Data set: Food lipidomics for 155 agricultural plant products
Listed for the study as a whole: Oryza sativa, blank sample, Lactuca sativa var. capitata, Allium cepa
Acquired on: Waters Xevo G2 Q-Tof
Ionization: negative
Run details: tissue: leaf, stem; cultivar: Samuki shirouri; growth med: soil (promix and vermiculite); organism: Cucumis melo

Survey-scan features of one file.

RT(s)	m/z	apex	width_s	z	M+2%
90	225.7971	2.2e2	3	-	-
90	130.0431	2.7e2	2	-	-
90	299.2029	2.0e2	3	-	-
91	257.8210	5.7e2	4	-	-
91	160.8410	3.6e2	2	-	-
91	199.8078	4.4e2	2	-	-
91	134.8940	2.6e2	2	-	-
91	180.8422	7.3e2	2	-	-
91	576.2994	3.3e2	2	-	-
92	106.0416	2.1e2	5	-	-
92	142.8857	2.0e2	2	-	-
92	121.0427	2.5e2	3	-	-
92	136.8944	2.0e2	3	-	-
92	560.3225	7.4e2	2	-	-
92	144.9255	4.1e2	1	-	-
92	142.8813	2.3e2	2	-	-
93	137.0121	2.3e2	2	-	-
93	106.0381	3.4e2	2	-	-
93	299.8705	3.1e2	4	-	-
93	160.8455	2.7e2	4	-	-
93	513.3071	2.6e2	1	-	-
93	299.8623	2.0e2	2	-	-
94	325.1844	6.4e2	2	-	-
94	144.9189	3.6e2	3	-	-
95	255.8206	4.7e2	2	-	-
95	299.8668	2.2e2	3	-	-
95	325.1914	4.0e2	2	-	-
95	666.0654	6.7e2	4	-	-
95	137.0113	3.3e2	3	-	-
96	667.0589	3.2e2	5	-	-
96	107.0245	2.7e2	3	-	-
96	146.9654	2.0e2	2	-	-
96	885.4925	5.0e2	3	-	-
96	199.8066	6.0e2	3	-	-
96	144.9245	2.4e2	4	-	-
97	259.8212	2.0e2	2	-	-
97	180.8401	6.8e2	11	-	-
97	322.7220	3.1e2	4	-	-
97	130.0414	2.5e2	2	-	-
97	324.7209	2.1e2	2	-	-
97	564.3274	5.0e2	2	-	-
98	109.0405	7.4e2	13	-	-
98	559.3151	3.9e2	1	-	-
98	263.8941	2.7e2	2	-	-
98	503.1229	2.0e2	2	-	-
98	320.7203	4.2e2	2	-	-
98	243.8974	3.5e2	2	-	-
98	134.0376	2.2e2	2	-	-
98	261.8912	4.2e2	3	-	-
98	929.4865	3.0e2	3	-	-
98	901.4797	2.5e2	2	-	-
98	560.3187	2.3e2	2	-	-
99	483.2660	2.2e2	1	-	-
100	320.7187	4.0e2	4	-	-
100	144.8832	2.2e2	2	-	-
101	223.8418	3.4e2	1	-	-
101	243.8947	2.8e2	3	-	-
101	148.0533	2.2e2	2	-	-
101	187.9424	2.1e2	3	-	-
101	261.8913	4.9e2	1	-	-
101	137.0078	3.1e2	2	-	-
101	564.3371	3.1e2	6	-	-
101	255.8235	7.6e2	8	-	-
101	162.8391	3.6e2	3	-	-
102	322.7179	3.5e2	2	-	-
102	217.8507	2.4e2	2	-	-
103	667.0600	4.8e2	4	-	-
103	259.8184	2.7e2	2	-	-
103	160.8443	2.4e2	3	-	-
103	223.8380	2.3e2	3	-	-
103	261.8901	3.4e2	2	-	-
104	261.8952	3.0e2	2	-	-
104	130.0405	3.0e2	2	-	-
104	216.8812	3.4e2	1	-	-
105	243.9006	4.3e2	2	-	-
105	187.8671	2.5e2	3	-	-
105	322.7122	4.3e2	2	-	-
105	259.8139	4.0e2	3	-	-
105	297.8674	2.5e2	1	-	-
105	162.8351	2.2e2	2	-	-
106	107.0263	4.6e2	2	-	-
106	503.1235	2.8e2	2	-	-
106	476.2787	4.6e2	2	-	-
106	739.4133	2.3e2	4	-	-
106	189.8612	3.8e2	4	-	-
106	222.8321	2.5e2	2	-	-
106	160.8403	2.9e2	3	-	-
106	142.8807	2.4e2	4	-	-
107	261.8943	3.8e2	5	-	-
107	303.9375	2.4e2	2	-	-
107	137.0333	2.2e2	2	-	-
107	259.8177	2.9e2	2	-	-
107	503.1160	2.2e2	2	-	-
107	255.8208	5.7e2	3	-	-
107	180.8377	5.7e2	2	-	-
107	695.4575	3.3e2	1	-	-
107	225.7973	2.1e2	2	-	-
108	134.0366	2.2e2	3	-	-
108	210.9485	2.7e2	4	-	-
108	691.4298	2.0e2	4	-	-
108	670.4528	2.2e2	4	-	-
109	255.8266	5.8e2	4	-	-
109	339.2045	4.8e2	3	-	-
109	320.7157	3.6e2	2	-	-
109	339.1941	4.3e2	3	-	-
110	109.0435	4.8e2	4	-	-
110	243.9035	4.4e2	5	-	-
110	130.0436	2.7e2	5	-	-
110	761.4159	2.6e2	3	-	-
110	787.4410	3.2e2	2	-	-
111	771.4424	2.4e2	3	-	-
111	142.8827	2.8e2	5	-	-
112	759.4145	4.9e2	4	-	-
112	122.0341	2.0e2	5	-	-
112	760.4062	2.0e2	2	-	-
112	255.8216	6.7e2	6	-	-
112	787.4234	2.9e2	4	1	-
113	775.4168	3.7e2	1	-	-
113	869.4726	3.5e2	1	-	-
113	777.4059	3.1e2	3	-	-
113	597.3178	2.9e2	5	-	-
113	691.4454	2.6e2	2	-	-
113	101.9350	2.2e2	2	-	-
113	671.4716	2.2e2	6	-	-
113	257.8206	6.2e2	3	-	-
113	803.4312	4.0e2	2	-	-
113	722.4222	3.5e2	2	-	-
113	144.8791	2.0e2	2	-	-
114	739.4324	7.4e2	5	-	-
114	261.8904	3.5e2	3	-	-
114	320.7203	2.9e2	5	-	-
114	148.0515	2.1e2	3	-	-
114	134.8942	2.0e2	4	-	-
114	775.4103	6.1e2	2	1	-
114	199.8044	5.8e2	8	-	-
114	723.4419	5.4e2	2	-	-
114	137.0128	2.6e2	2	-	-
114	107.0261	2.0e2	5	-	-
114	503.1107	2.6e2	3	-	-
114	803.4204	4.3e2	3	-	-
114	144.9227	3.4e2	2	-	-
115	757.3998	4.4e2	3	-	-
115	613.2363	3.2e2	3	-	-
115	322.7095	2.2e2	2	-	-
115	759.3893	4.5e2	2	-	-
115	723.4307	3.7e2	2	-	-
115	786.4379	2.7e2	3	-	-
115	243.8995	2.4e2	2	-	-
115	758.4025	2.0e2	5	-	-
116	740.4294	3.2e2	2	-	-
116	263.8864	4.5e2	1	-	-
116	778.4119	3.8e2	1	-	-
116	485.2787	3.6e2	2	-	-
116	983.5404	3.4e2	2	-	-
116	768.4288	6.9e2	3	-	-
116	541.3376	3.2e2	2	-	-
116	146.9651	2.8e2	2	-	-
116	144.8793	2.0e2	3	-	-
116	159.9755	2.0e2	1	-	-
117	670.4567	2.1e2	2	-	-
117	503.1227	2.6e2	2	-	-
117	695.4575	2.2e2	1	-	-
117	983.5624	2.2e2	2	-	-
117	722.4136	2.0e2	2	-	-
117	757.3826	3.0e2	2	-	-
118	768.4178	3.0e2	5	-	-
118	485.2869	2.6e2	3	-	-
118	299.8652	3.6e2	3	-	-
118	721.4149	4.4e2	4	-	-
119	722.4286	4.2e2	2	-	-
119	199.8080	3.8e2	2	-	-
119	160.8465	2.2e2	1	-	-
120	257.8186	5.6e2	4	-	-
120	757.4020	4.8e2	2	1	-
120	107.0281	2.7e2	2	-	-
120	259.8147	2.2e2	3	-	-
120	723.4320	2.0e2	4	-	-
120	785.4211	3.6e2	3	-	-
120	142.8839	3.5e2	2	-	-
120	134.0370	3.2e2	2	-	-
120	669.4506	4.1e2	1	-	-
120	769.4332	2.9e2	2	-	-
120	101.9346	2.3e2	2	-	-
120	767.4269	7.2e2	2	-	-
120	121.0415	2.5e2	3	-	-
121	261.8997	4.5e2	2	-	-
121	176.8455	7.2e2	2	-	-
121	148.0529	3.1e2	3	-	-
121	512.0937	5.4e2	1	-	-
121	757.3952	4.1e2	2	-	-
121	142.8809	3.0e2	2	-	-
121	257.2146	2.1e2	2	-	-
121	784.4077	5.0e2	2	-	-
121	746.4645	4.5e2	2	-	-
121	452.2745	2.9e2	2	-	-
122	263.8936	3.0e2	2	-	-
122	144.8815	3.0e2	4	-	-
122	201.8045	2.0e2	2	-	-
122	160.8420	2.1e2	3	-	-
123	225.8018	2.0e2	3	-	-
123	162.8411	3.4e2	2	-	-
123	322.7156	3.2e2	3	-	-
123	182.8369	2.0e2	2	-	-
124	540.3367	3.4e2	3	-	-
124	144.9241	2.6e2	3	-	-
124	658.4172	4.5e2	3	-	-
124	261.8902	3.3e2	3	-	-
124	693.4584	3.3e2	2	-	-
124	109.0406	6.2e2	7	-	-
124	297.8696	2.8e2	2	-	-
124	136.0524	2.7e2	4	-	-
125	320.7149	2.2e2	6	-	-
125	692.4435	2.0e2	2	-	-
125	255.8214	7.4e2	10	-	-
125	199.8058	6.0e2	1	-	-
125	658.4063	3.0e2	3	-	-
125	146.9667	2.6e2	4	-	-
125	730.4038	2.4e2	2	-	-
125	144.8844	2.2e2	2	-	-
125	303.9389	1.9e2	2	-	-
126	101.9350	2.8e2	1	-	-
126	162.8399	2.6e2	2	-	-
126	257.8167	5.0e2	2	-	-
126	915.5007	3.9e2	3	-	-
126	137.0058	3.4e2	4	-	-
126	696.4695	3.0e2	2	-	-
126	693.4434	2.4e2	2	-	-
126	127.0492	3.4e2	2	-	-
127	257.8189	7.0e2	2	-	-
127	221.8458	7.4e2	3	-	-
127	655.2166	3.7e2	2	-	-
127	159.9729	2.9e2	2	-	-
127	225.8018	3.9e2	1	-	-
127	656.2064	2.9e2	2	-	-
127	695.4670	2.8e2	1	-	-
127	821.5176	2.1e2	2	-	-
127	723.4373	1.9e2	3	-	-
128	142.8820	2.4e2	2	-	-
128	297.8688	2.1e2	2	-	-
128	671.4570	3.5e2	2	-	-
128	837.4971	3.2e2	3	-	-
128	322.7170	2.0e2	2	-	-
129	768.4463	3.3e2	4	-	-
129	200.8582	2.8e2	1	-	-
129	123.0548	2.6e2	2	-	-
129	883.4977	2.5e2	3	-	-
129	656.3902	2.2e2	3	-	-
129	657.4011	2.0e2	2	-	-
129	769.4412	3.8e2	2	-	-
129	261.8950	3.6e2	4	-	-
129	257.8169	3.5e2	4	-	-
129	259.8180	2.2e2	3	-	-
130	257.8219	3.7e2	5	-	-
130	857.4827	2.0e2	3	-	-
130	805.5170	7.0e2	2	-	-
130	600.3491	6.8e2	6	-	-
130	837.5093	6.3e2	3	-	-
130	841.4839	3.7e2	2	-	-
130	900.4853	2.7e2	2	-	-
131	884.5091	4.2e2	3	-	-
131	927.5060	3.5e2	2	-	-
131	852.5317	3.2e2	3	-	-
131	858.5066	2.7e2	3	-	-
131	821.5052	6.6e2	3	-	-
131	662.3397	3.7e2	6	-	-
131	873.4754	2.8e2	6	-	-
131	495.3035	2.2e2	4	-	-
132	838.5124	5.0e2	3	-	-
132	628.3726	3.3e2	2	-	-
132	675.2460	2.3e2	5	-	-
132	601.3512	2.3e2	4	-	-
132	160.8406	2.5e2	4	-	-
132	601.3390	2.4e2	3	-	-
132	663.3573	2.0e2	4	-	-
133	674.2681	5.3e2	4	1	-
134	602.3409	3.1e2	4	-	-
134	695.4544	2.1e2	4	-	-
134	322.7186	3.0e2	5	-	-
134	865.4889	2.0e2	3	-	-
134	693.4483	3.8e2	2	-	-
135	134.0364	2.4e2	2	-	-
135	144.8819	3.9e2	3	-	-
135	320.7183	2.7e2	8	-	-
135	136.0498	2.2e2	7	-	-
135	263.8911	2.1e2	5	-	-
135	121.0433	5.5e2	2	-	-
135	662.3274	3.3e2	2	-	-
136	401.0890	2.5e2	2	-	-
136	259.8165	2.5e2	2	-	-
136	142.8830	2.5e2	4	-	-
136	137.0088	2.1e2	1	-	-
137	669.4408	4.9e2	3	-	-
137	493.2867	2.2e2	2	-	-
137	691.4319	2.9e2	3	-	-
137	671.4659	4.6e2	1	-	-
137	101.9354	2.5e2	2	-	-
137	612.3800	2.3e2	2	-	-
138	255.8186	4.4e2	2	-	-
138	660.4245	3.0e2	2	-	-
138	785.4707	3.6e2	4	-	-
138	146.9697	2.6e2	2	-	-
138	272.2218	2.1e2	2	-	-
138	160.8371	3.5e2	1	-	-
138	136.0508	2.4e2	4	-	-
138	142.0411	2.2e2	2	-	-
139	180.8397	7.2e2	10	-	-
139	121.0422	2.2e2	2	-	-
139	611.3711	4.8e2	2	-	-
139	223.8432	2.9e2	3	-	-
139	116.9281	2.4e2	2	-	-
139	177.9063	2.6e2	1	-	-
139	162.8389	2.3e2	4	-	-
140	257.8221	6.5e2	7	-	-
140	144.9265	5.7e2	2	-	-
140	261.8953	4.5e2	2	-	-
140	259.8161	2.9e2	2	-	-
140	297.8699	2.9e2	3	-	-
140	299.8663	2.0e2	3	-	-
141	671.4677	3.5e2	1	-	-
141	169.8800	2.3e2	3	-	-
141	695.4693	2.2e2	2	-	-
141	743.4091	6.5e2	3	-	-
141	220.8457	2.1e2	3	-	-
141	322.7165	3.9e2	1	-	-
141	693.4552	3.9e2	3	-	-
141	123.0563	2.9e2	3	-	-
141	600.3384	2.0e2	2	-	-
141	651.4186	2.0e2	2	-	-
142	263.8959	2.8e2	2	-	-
142	745.4178	2.5e2	3	-	-
142	148.0509	1.9e2	2	-	-
143	134.0328	4.0e2	1	-	-
143	676.4245	3.7e2	1	-	-
143	160.8408	2.9e2	4	-	-
143	137.0126	2.8e2	2	-	-
143	754.4390	4.4e2	2	-	-
144	610.3764	4.7e2	3	-	-
144	670.4524	4.2e2	1	-	-
144	406.1470	2.0e2	2	-	-
144	378.1459	3.0e2	3	-	-
144	136.0482	2.7e2	1	-	-
145	144.9234	1.9e2	3	-	-
145	377.1439	4.2e2	2	-	-
145	870.5155	4.0e2	3	1	-
145	691.4191	2.2e2	2	-	-
145	695.4658	3.0e2	2	-	-
145	847.4807	2.1e2	1	-	-
145	142.8827	3.2e2	4	-	-
146	107.0252	2.1e2	2	-	-
146	259.8159	2.7e2	2	-	-
146	607.3963	2.3e2	3	-	-
146	223.8413	2.2e2	2	-	-
146	635.3841	6.6e2	2	-	-
146	800.4949	5.3e2	2	-	-
146	257.8236	4.3e2	3	-	-
146	503.1153	4.1e2	2	-	-
146	693.4473	4.0e2	5	-	-
146	854.4774	2.7e2	1	-	-
146	116.9269	2.6e2	2	-	-
146	662.4098	2.4e2	2	-	-
147	480.3157	3.0e2	2	-	-
147	647.4238	4.3e2	3	-	-
147	695.4523	2.6e2	3	-	-
147	255.8220	5.1e2	3	-	-
147	144.8814	4.0e2	4	-	-
148	635.3937	6.4e2	2	-	-
148	568.3647	3.0e2	4	-	-
148	853.4864	4.4e2	2	-	-
148	671.4608	3.8e2	2	-	-
148	127.0486	2.1e2	1	-	-
148	870.4974	3.1e2	4	-	-
148	663.4255	2.3e2	2	-	-
149	259.8170	2.3e2	3	-	-
149	849.5002	2.2e2	4	-	-
149	651.4142	3.2e2	3	1	-
149	691.4284	4.7e2	4	-	-
149	847.4972	4.6e2	2	-	-
149	196.8880	2.3e2	1	-	-
150	637.4308	6.7e2	3	-	-
150	864.5004	2.7e2	3	-	-
150	782.4636	2.7e2	2	-	-
150	610.3789	2.2e2	3	-	-
150	107.0255	2.2e2	2	-	-
150	101.9370	2.2e2	4	-	-
150	121.0401	2.0e2	3	-	-
150	199.8072	6.4e2	2	-	-
150	255.8266	5.1e2	3	-	-
150	740.4757	4.1e2	2	-	-
150	263.8903	2.1e2	2	-	-
150	851.5185	3.0e2	2	-	-
150	261.8917	2.6e2	3	-	-
150	148.0491	2.4e2	3	-	-
150	670.4509	2.3e2	2	-	-
151	257.8220	6.7e2	3	-	-
151	856.5349	5.9e2	3	-	-
151	160.8433	2.3e2	3	-	-
151	116.9255	4.6e2	2	-	-
151	137.0087	2.7e2	5	-	-
151	144.8790	2.3e2	2	-	-
152	221.8451	6.8e2	3	-	-
